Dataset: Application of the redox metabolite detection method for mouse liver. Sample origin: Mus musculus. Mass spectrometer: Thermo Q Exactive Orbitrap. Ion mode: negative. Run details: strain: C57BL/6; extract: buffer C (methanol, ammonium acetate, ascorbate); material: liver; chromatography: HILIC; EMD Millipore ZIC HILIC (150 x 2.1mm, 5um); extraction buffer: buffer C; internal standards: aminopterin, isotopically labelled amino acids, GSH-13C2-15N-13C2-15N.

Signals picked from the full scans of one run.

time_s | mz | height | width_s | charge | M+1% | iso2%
713 | 174.938 | 3.0e4 | 11 | - | - | -
713 | 296.064 | 2.9e4 | 7 | - | - | -
713 | 116.072 | 2.9e4 | 28 | - | - | -
713 | 272.992 | 2.5e4 | 5 | - | - | -
713 | 173.958 | 2.4e4 | 11 | - | - | -
713 | 308.072 | 2.4e4 | 11 | - | - | -
713 | 682.113 | 2.4e4 | 10 | - | - | -
713 | 385.063 | 2.3e4 | 5 | - | - | -
713 | 482.961 | 2.3e4 | 19 | - | - | -
716 | 118.942 | 1.7e5 | 20 | - | - | -
716 | 365.037 | 1.2e5 | 11 | - | - | -
716 | 216.909 | 9.3e4 | 13 | - | - | -
716 | 732.100 | 5.7e4 | 15 | 1 | 71 | -
716 | 158.935 | 5.4e4 | 18 | - | - | -
716 | 152.918 | 4.2e4 | 15 | - | - | -
716 | 276.558 | 3.5e4 | 8 | - | - | -
716 | 769.052 | 3.5e4 | 9 | - | - | -
716 | 294.994 | 3.1e4 | 18 | - | - | -
716 | 390.982 | 2.8e4 | 22 | - | - | -
716 | 125.061 | 2.3e4 | 22 | - | - | -
716 | 293.051 | 2.3e4 | 9 | - | - | -
716 | 672.081 | 2.0e4 | 18 | - | - | -
718 | 442.018 | 1.3e5 | 16 | 1 | 9 | -
718 | 187.061 | 2.5e4 | 20 | - | - | -
718 | 130.023 | 2.1e4 | 48 | - | - | -
719 | 621.040 | 2.0e4 | 16 | - | - | -
720 | 173.009 | 1.1e5 | 20 | - | - | -
720 | 192.910 | 3.0e4 | 15 | - | - | -
720 | 189.041 | 2.3e4 | 18 | - | - | -
722 | 205.035 | 7.3e4 | 15 | - | - | -
722 | 96.977 | 7.2e4 | 15 | - | - | -
722 | 254.991 | 6.1e4 | 10 | - | - | -
722 | 174.947 | 3.4e4 | 48 | - | - | -
722 | 157.014 | 2.3e4 | 11 | - | - | -
726 | 198.990 | 2.8e4 | 31 | - | - | -
726 | 238.889 | 2.1e4 | 8 | - | - | -
728 | 394.965 | 9.6e4 | 7 | 1 | 18 | -
729 | 297.883 | 4.4e4 | 18 | - | - | -
729 | 253.002 | 4.1e4 | 4 | - | - | -
729 | 313.931 | 3.3e4 | 21 | - | - | -
729 | 235.046 | 2.5e4 | 13 | - | - | -
729 | 458.903 | 2.3e4 | 19 | - | - | -
729 | 207.139 | 2.2e4 | 31 | - | - | -
731 | 318.512 | 5.5e4 | 12 | - | - | -
731 | 118.952 | 4.4e4 | 66 | - | - | -
731 | 638.033 | 4.0e4 | 13 | - | - | -
731 | 338.989 | 3.8e4 | 18 | - | - | -
731 | 176.942 | 3.3e4 | 11 | - | - | -
731 | 626.055 | 2.9e4 | 14 | - | - | -
731 | 125.061 | 2.4e4 | 11 | - | - | -
731 | 154.062 | 2.1e4 | 9 | - | - | -
731 | 180.990 | 2.1e4 | 20 | - | - | -
733 | 295.885 | 5.3e4 | 27 | - | - | -
733 | 97.030 | 2.3e4 | 105 | - | - | -
733 | 276.932 | 2.3e4 | 43 | - | - | -
733 | 484.049 | 2.1e4 | 12 | - | - | -
735 | 604.071 | 1.5e5 | 14 | 1 | 22 | 9
735 | 462.067 | 8.4e4 | 13 | 1 | 14 | -
735 | 301.531 | 5.4e4 | 11 | - | - | -
735 | 194.940 | 2.7e4 | 50 | - | - | -
735 | 168.013 | 2.4e4 | 20 | - | - | -
735 | 165.997 | 2.2e4 | 31 | - | - | -
736 | 230.530 | 9.9e4 | 11 | - | - | -
737 | 96.977 | 7.3e4 | 7 | - | - | -
737 | 152.927 | 4.1e4 | 114 | - | - | -
740 | 136.962 | 3.2e4 | 46 | - | - | -
740 | 127.004 | 2.5e4 | 96 | - | - | -
742 | 169.098 | 2.4e4 | 53 | - | - | -
742 | 123.009 | 2.3e4 | 44 | - | - | -
744 | 158.944 | 5.3e4 | 127 | - | - | -
744 | 192.920 | 5.2e4 | 72 | - | - | -
744 | 211.134 | 2.7e4 | 31 | - | - | -
744 | 125.061 | 2.6e4 | 61 | - | - | -
746 | 224.916 | 6.6e4 | 57 | - | - | -
746 | 127.999 | 2.7e4 | 20 | - | - | -
746 | 145.087 | 2.5e4 | 33 | - | - | -
746 | 136.950 | 2.2e4 | 26 | - | - | -
748 | 625.189 | 3.5e4 | 10 | - | - | -
748 | 264.952 | 2.2e4 | 47 | - | - | -
751 | 93.019 | 3.0e4 | 57 | - | - | -
751 | 131.071 | 2.8e4 | 105 | - | - | -
751 | 163.113 | 2.7e4 | 50 | - | - | -
751 | 173.118 | 2.1e4 | 18 | - | - | -
753 | 176.942 | 2.4e4 | 20 | - | - | -
753 | 159.030 | 2.3e4 | 15 | - | - | -
755 | 96.977 | 7.0e4 | 13 | - | - | -
755 | 294.180 | 2.5e4 | 12 | - | - | -
755 | 168.013 | 2.4e4 | 20 | - | - | -
757 | 116.960 | 3.9e4 | 438 | - | - | -
757 | 280.873 | 3.0e4 | 33 | - | - | -
757 | 163.040 | 2.1e4 | 72 | - | - | -
757 | 108.046 | 2.0e4 | 13 | - | - | -
759 | 304.061 | 1.4e5 | 13 | - | - | -
761 | 162.960 | 1.2e5 | 50 | - | - | -
761 | 258.921 | 3.4e4 | 61 | - | - | -
761 | 264.908 | 3.2e4 | 61 | - | - | -
761 | 116.035 | 2.8e4 | 105 | - | - | -
761 | 199.134 | 2.5e4 | 70 | - | - | -
761 | 116.983 | 2.3e4 | 22 | - | - | -
761 | 239.202 | 2.2e4 | 6 | - | - | -
